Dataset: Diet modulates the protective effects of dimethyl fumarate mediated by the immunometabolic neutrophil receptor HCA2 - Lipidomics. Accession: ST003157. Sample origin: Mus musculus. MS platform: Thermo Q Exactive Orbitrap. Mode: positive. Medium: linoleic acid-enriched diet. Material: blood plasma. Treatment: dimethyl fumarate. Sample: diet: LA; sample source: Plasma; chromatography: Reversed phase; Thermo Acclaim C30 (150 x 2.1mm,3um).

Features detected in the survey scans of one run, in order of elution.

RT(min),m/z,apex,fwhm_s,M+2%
19.76,839.653,2.9e6,12,-
19.76,848.681,2.4e6,10,-
19.76,1648.362,1.1e6,12,-
19.76,1674.381,9.9e5,15,-
19.76,1501.407,9.2e5,10,-
19.76,918.809,8.3e5,15,-
19.76,491.409,5.0e5,10,-
19.76,605.550,5.0e5,7,-
19.76,1160.918,5.0e5,23,-
19.76,579.534,4.8e5,10,-
19.76,1364.424,3.6e5,10,-
19.80,970.786,6.7e6,12,-
19.80,885.673,3.0e6,10,22
19.80,1535.323,1.0e6,15,-
19.80,856.739,9.7e5,18,-
19.80,949.725,8.8e5,10,-
19.80,1482.289,6.6e5,18,-
19.80,1123.913,6.0e5,23,-
19.80,1365.424,4.9e5,10,-
19.83,975.741,2.2e6,10,28
19.83,545.456,9.3e5,23,-
19.83,1700.396,8.7e5,18,-
19.83,1134.903,6.2e5,21,-
19.83,861.694,4.5e5,12,-
19.83,738.661,3.1e5,25,-
19.83,835.677,2.9e5,10,-
19.83,893.800,2.9e5,12,-
19.88,924.780,3.3e5,13,-
19.88,964.796,2.5e5,16,-
19.92,873.694,1.3e7,14,-
19.92,535.472,1.4e6,14,-
19.92,915.685,1.4e6,13,38
19.92,682.613,1.2e6,14,34
19.92,1560.336,1.1e6,18,60
19.92,914.780,1.1e6,14,28
19.92,1663.386,9.1e5,11,59
19.92,1637.371,9.1e5,11,105
19.92,801.637,8.2e5,11,-
19.92,1534.320,7.6e5,15,-
19.92,919.734,6.2e5,14,-
19.92,589.519,5.4e5,14,-
19.92,852.776,5.0e5,11,-
19.92,1509.308,4.4e5,15,-
19.92,936.776,4.0e5,10,-
19.92,649.519,4.0e5,14,-
19.92,1803.448,3.0e5,14,-
19.92,1777.434,2.9e5,13,-
19.92,1750.410,2.9e5,12,-
19.97,806.723,1.2e7,17,18
19.97,925.725,1.1e7,19,-
19.97,811.679,5.7e6,19,21
19.97,537.488,3.9e6,11,-
19.97,509.456,2.8e6,14,-
19.97,563.503,2.5e6,14,-
19.97,481.425,2.1e6,14,-
19.97,687.568,1.9e6,17,-
19.97,689.585,1.8e6,11,-
19.97,1586.351,1.6e6,14,60
19.97,1612.366,1.6e6,14,67
19.97,663.568,1.2e6,11,-
19.97,703.621,1.2e6,14,-
19.97,507.441,1.1e6,11,-
19.97,889.668,1.0e6,14,-
19.97,1048.913,1.0e6,13,-
19.97,888.765,9.3e5,16,-
19.97,1573.429,8.6e5,11,110
19.97,1516.286,8.2e5,14,-
19.97,775.622,8.1e5,11,-
19.97,1726.411,8.0e5,16,-
19.97,1490.272,6.6e5,11,-
19.97,1439.442,6.0e5,11,88
19.97,1689.403,5.6e5,11,65
19.97,812.786,5.0e5,11,-
19.97,698.666,4.9e5,11,-
19.97,1611.352,4.6e5,13,-
19.97,958.786,4.5e5,11,-
19.97,1542.298,4.1e5,13,-
19.97,1514.272,3.8e5,13,-
19.97,786.767,3.3e5,14,-
19.97,1464.256,3.3e5,16,-
19.97,962.792,3.1e5,17,-
19.97,752.675,2.9e5,14,-
19.97,1714.409,2.8e5,11,-
19.97,827.650,2.7e5,14,-
19.97,844.672,2.5e5,19,-
19.97,902.819,2.3e5,21,-
19.97,444.929,2.3e5,21,-
20.01,996.801,3.4e6,13,-
20.01,1001.756,1.7e6,13,23
20.01,865.668,1.6e6,23,-
20.01,1070.893,1.3e6,13,-
20.01,1676.395,1.1e6,25,-
20.01,941.701,1.0e6,19,39
20.01,1752.426,6.2e5,17,-
20.01,1778.441,5.7e5,16,-
20.01,1097.904,4.7e5,13,95
20.01,561.488,4.7e5,16,-
20.01,1096.909,4.1e5,10,-
20.01,1438.442,3.9e5,11,-
20.01,844.655,3.0e5,21,-
20.01,1074.925,2.8e5,10,-
20.06,951.741,1.1e7,16,-
20.06,832.739,5.6e6,18,-
20.06,837.695,2.7e6,13,20
20.06,882.755,1.0e6,25,-
20.06,967.716,1.0e6,10,-
20.06,913.725,7.9e5,10,-
20.06,954.750,6.5e5,10,-
20.06,887.711,5.2e5,19,-
20.10,910.807,5.3e6,16,-
20.10,915.762,4.7e6,10,20
20.10,936.823,4.4e6,10,21
20.10,941.777,3.3e6,10,-
20.10,1049.897,2.8e6,26,-
20.10,891.684,2.3e6,10,-
20.10,1703.417,1.7e6,13,-
20.10,863.711,1.4e6,13,-
20.10,1804.459,5.1e5,13,-
20.10,665.574,2.2e5,13,-
20.14,1754.444,1.6e6,10,-
20.14,1781.465,9.0e5,8,-
20.14,600.506,6.0e5,25,-
20.14,626.522,4.1e5,10,-
20.18,841.668,5.1e6,19,-
20.18,1652.390,5.0e6,13,-
20.18,1678.409,4.7e6,18,-
20.18,1647.447,4.0e6,13,-
20.18,1075.916,3.1e6,26,23
20.18,934.784,3.1e6,18,-
20.18,977.757,1.8e6,26,-
20.18,1626.375,1.2e6,13,-
20.23,777.698,6.7e6,11,-
20.23,815.654,6.6e6,13,-
20.23,803.711,5.8e6,13,-
20.23,867.668,4.5e6,11,-
20.23,836.747,4.4e6,11,-
20.23,862.762,3.5e6,16,-
20.23,1593.342,2.7e6,11,-
20.23,1619.350,2.6e6,11,-
20.23,893.679,2.5e6,13,-
20.23,908.769,2.3e6,21,-
20.23,1644.360,1.8e6,11,-
20.23,1023.885,1.6e6,24,-
20.23,1592.332,1.4e6,18,-
20.23,256.299,6.2e5,52,-
20.28,794.662,9.5e6,11,-
20.28,858.752,6.0e6,18,-
20.28,810.729,3.7e6,8,-
20.28,820.842,2.5e6,13,-
20.28,1671.378,2.1e6,13,-
20.28,623.501,1.5e6,26,-
20.32,1675.472,9.4e6,13,61
20.32,829.728,5.7e6,13,-
20.32,493.425,3.3e6,16,-
20.32,789.637,3.1e6,13,-
20.32,439.377,2.9e6,13,-
20.32,1699.476,2.7e6,16,-
20.32,1673.460,2.7e6,16,-
20.32,919.698,1.9e6,16,-
20.32,597.488,7.6e5,18,-
20.36,1680.427,1.1e7,13,60
20.36,884.770,8.9e6,16,24
20.36,519.440,6.9e6,8,-
20.36,1701.487,4.8e6,16,-
20.36,1704.422,3.3e6,24,-
20.36,960.799,2.0e6,16,-
20.36,916.797,1.9e6,14,-
20.36,1725.486,1.8e6,19,-
20.36,888.778,1.5e6,16,-
20.41,910.785,9.3e6,19,-
20.41,1706.441,8.3e6,16,50
20.41,998.816,7.8e6,11,-
20.41,1756.453,3.0e6,11,-
20.41,1730.438,2.4e6,13,-
20.41,1752.505,1.9e6,11,-
20.41,1777.519,1.4e6,11,-
20.45,1782.471,2.8e6,11,-
20.45,943.714,2.4e6,11,-
20.45,649.518,2.2e6,14,-
20.45,915.742,2.0e6,16,-
20.45,934.859,1.8e6,11,-
20.45,969.731,1.5e6,11,-
20.45,889.724,1.5e6,11,-
20.45,1063.912,1.2e6,16,-
20.45,1037.898,8.4e5,11,-
20.45,624.506,8.1e5,11,-
20.45,786.601,7.7e5,16,-
20.45,712.644,5.3e5,16,-
20.50,563.503,4.5e6,14,-
20.50,855.744,4.4e6,19,28
20.50,509.456,4.0e6,14,-
20.50,535.472,3.8e6,11,-
20.50,1642.415,2.7e6,11,-
20.50,893.700,2.7e6,14,-
20.50,1808.490,2.4e6,11,-
20.50,561.487,2.3e6,11,-
20.50,591.535,1.9e6,14,-
20.50,872.682,1.9e6,16,-
20.50,1663.479,1.7e6,11,-
20.50,1616.399,1.6e6,11,67
20.50,872.700,1.5e6,11,-
20.50,1834.504,1.4e6,11,-
20.50,590.522,1.2e6,11,-
20.50,1637.459,1.0e6,11,-
20.50,1745.465,1.0e6,11,-
20.50,1803.534,9.7e5,11,-
20.50,946.718,9.1e5,11,-
20.50,866.831,7.1e5,11,-
20.50,1081.686,6.4e5,11,-
20.50,758.569,5.6e5,14,-
20.54,865.726,1.1e7,11,18
20.54,787.678,1.0e7,14,15
20.54,599.503,7.2e6,19,-
20.54,1758.472,7.2e6,14,-
20.54,938.841,6.7e6,11,-
20.54,1732.458,6.2e6,19,106
20.54,965.859,6.0e6,11,-
20.54,537.488,3.6e6,14,-
20.54,1694.445,3.5e6,11,85
20.54,1668.428,3.3e6,11,72
20.54,1753.519,3.2e6,16,-
20.54,1720.460,3.1e6,14,81
20.54,1727.502,3.0e6,24,-
20.54,565.519,2.8e6,11,-
20.54,1746.472,2.5e6,11,-
20.54,914.795,1.5e6,14,-
20.54,942.811,9.5e5,11,-
20.54,910.854,8.5e5,11,-
20.54,788.617,7.6e5,14,-
20.54,1829.546,7.4e5,11,-
20.59,979.772,1.3e7,8,27
20.59,936.800,1.1e7,14,-
20.59,1786.498,7.9e6,22,-
20.59,1000.831,6.0e6,14,-
20.59,891.741,3.7e6,14,-
20.59,940.808,1.6e6,11,-
20.59,1860.518,1.2e6,11,-
20.59,1772.490,1.1e6,11,-
20.59,1099.915,1.0e6,14,-
20.59,684.613,4.2e5,14,-
20.64,1051.913,9.6e6,27,19
20.64,625.518,6.8e6,16,-
20.64,1812.514,5.4e6,19,-
20.64,1716.508,5.0e6,8,-
20.64,1806.557,4.9e6,8,-
20.64,1780.540,4.5e6,11,-
20.64,1709.457,3.9e6,8,-
20.64,1689.490,1.8e6,19,-
20.64,883.765,1.3e6,14,-
20.68,1755.535,8.7e6,14,-
20.68,1729.522,7.6e6,14,-
20.68,1703.508,4.4e6,14,-
20.68,921.713,3.0e6,11,-
20.68,1741.516,2.8e6,19,-
20.68,712.603,2.4e6,14,-
20.68,892.798,2.2e6,16,-
20.73,831.745,1.1e7,11,50
20.73,1615.465,5.7e6,11,-
20.73,869.699,4.1e6,11,-
20.73,805.727,2.6e6,11,-
20.73,830.735,2.2e6,8,-
20.78,848.856,1.2e7,14,-
20.78,857.759,1.1e7,16,25
20.78,1781.550,8.4e6,16,-
20.78,1787.507,6.1e6,19,-
20.78,1613.459,6.0e6,11,-
20.78,1807.565,4.9e6,19,-
20.78,651.534,4.7e6,16,-
20.78,1717.517,4.1e6,16,-
20.78,916.810,4.0e6,13,-
20.82,580.538,1.2e7,10,-
20.82,547.471,4.6e6,16,-
20.82,1813.523,3.8e6,19,-
20.82,947.728,2.7e6,14,-
20.82,894.861,2.0e6,13,-
20.82,917.756,1.8e6,22,-
20.82,1833.579,1.7e6,19,-
20.86,938.816,1.3e7,16,-
20.86,895.713,2.6e6,24,-
20.86,868.848,2.2e6,13,-
20.91,1783.565,1.2e7,19,75
20.91,1788.519,1.1e7,13,84
20.91,1002.848,1.1e7,11,-
20.91,1745.551,6.5e6,13,-
20.91,1719.534,5.5e6,11,61
20.91,1771.567,5.3e6,13,-
20.91,1694.520,4.9e6,22,-
20.91,1698.473,3.5e6,11,-
20.91,965.832,3.2e6,11,-
20.95,1809.582,1.3e7,11,79
20.95,1814.536,1.1e7,8,77
20.95,893.757,1.1e7,11,-
20.95,992.886,9.6e6,11,-
20.95,883.775,9.6e6,16,-
20.95,966.870,8.3e6,11,-
20.95,909.791,7.8e6,8,-
20.95,1835.597,6.6e6,8,-
20.95,1840.551,5.5e6,8,-
20.95,537.488,5.2e6,11,-
20.95,997.840,4.2e6,11,-
20.95,921.729,4.0e6,11,-
20.95,901.730,3.6e6,11,-
20.95,1019.907,2.7e6,11,-
20.95,973.740,2.5e6,11,-
20.95,912.873,1.7e6,11,-
21.00,1065.932,3.6e6,19,-
21.00,920.776,3.3e6,16,-
21.04,885.790,1.0e7,16,-
21.04,940.831,9.5e6,19,-
21.04,1599.400,9.0e6,8,-
21.04,1786.586,5.6e6,14,-
21.04,937.872,5.4e6,11,-
21.09,1547.366,8.6e6,11,-
21.09,903.745,8.3e6,16,-
21.09,1553.326,4.4e6,16,-
21.09,339.288,1.1e6,21,-
21.13,1794.562,1.0e7,11,-
21.13,606.553,9.6e6,13,-
21.13,876.663,5.9e6,11,-
21.13,919.831,4.8e6,16,-
21.13,1004.860,3.6e6,24,-
21.13,367.335,2.5e6,22,-
21.18,1523.369,1.0e7,8,53
21.18,607.567,8.4e6,8,-
21.18,1314.183,6.8e6,11,-
21.18,1497.354,6.1e6,11,-
21.18,943.847,4.7e6,21,-
21.22,980.862,1.3e7,16,-
21.22,959.802,9.2e6,27,-
21.22,1387.201,9.1e6,8,-
21.22,1549.385,9.0e6,13,88
21.22,796.738,7.8e6,19,-
21.22,1554.339,6.9e6,13,-
21.22,1079.945,5.5e6,38,36
21.22,1020.914,5.2e6,11,-
21.22,655.566,4.2e6,16,-
21.22,921.790,3.7e6,13,-
21.26,369.370,1.1e7,11,-
21.26,1346.177,1.1e7,8,-
21.26,591.535,7.8e6,11,-
21.26,340.797,5.6e6,11,-
21.26,313.288,5.6e6,13,-
21.26,341.047,5.6e6,11,-
21.26,617.549,5.2e6,11,-
21.26,305.247,3.9e6,16,-
21.26,994.901,3.9e6,11,-
21.26,288.276,3.5e6,8,-
21.26,676.601,3.4e6,16,-
21.26,285.257,2.9e6,11,-
21.26,565.519,2.8e6,13,-
21.31,2040.731,9.1e6,11,-
21.31,808.775,9.1e6,11,-
21.31,1327.197,6.6e6,19,-
21.31,1006.882,2.7e6,13,-
21.31,869.759,2.7e6,13,-
21.31,2715.330,2.2e6,11,-
21.35,1325.191,1.1e7,11,-
21.35,537.524,8.6e6,11,-
21.35,467.409,5.9e6,21,-
21.35,942.849,5.2e6,16,-
21.35,652.601,1.4e6,19,-
21.40,1556.356,1.0e7,11,-
21.40,1393.233,8.1e6,8,-
21.40,961.818,4.4e6,16,-
21.40,968.866,2.2e6,11,-
21.40,724.603,1.6e6,22,-
21.44,982.879,1.2e7,11,-
21.44,1287.171,5.8e6,11,-
21.49,1943.722,1.3e7,16,-
21.49,1328.204,5.2e6,16,-
21.49,2560.342,4.9e6,11,-
21.49,1275.168,4.7e6,8,-
21.49,944.862,3.3e6,16,-
21.54,1221.131,1.1e7,8,-
21.54,1220.128,7.9e6,11,-
21.54,273.257,7.7e6,14,-
21.54,257.226,7.5e6,14,-
21.54,259.242,7.2e6,14,-
21.54,1316.042,6.3e6,11,-
21.54,313.288,6.2e6,14,-
21.54,737.695,4.4e6,19,-
21.54,328.796,3.9e6,11,-
21.54,370.330,3.8e6,22,-
21.54,2537.331,3.7e6,11,-
21.54,1243.117,3.7e6,11,-
21.54,329.047,3.6e6,11,-
21.54,285.257,3.1e6,14,-
21.54,327.304,2.5e6,16,-
21.54,261.257,2.2e6,19,-
21.54,271.242,2.0e6,24,-
21.54,301.288,1.7e6,16,-
21.58,892.833,1.2e7,14,-
21.58,1968.734,6.9e6,16,-
21.58,1916.701,5.7e6,16,-
21.58,369.389,3.4e6,14,-
21.58,299.273,3.4e6,14,-
21.58,1242.115,2.8e6,14,-
21.58,2618.336,2.4e6,11,-
21.58,367.336,1.6e6,28,-
21.63,836.806,1.2e7,11,-
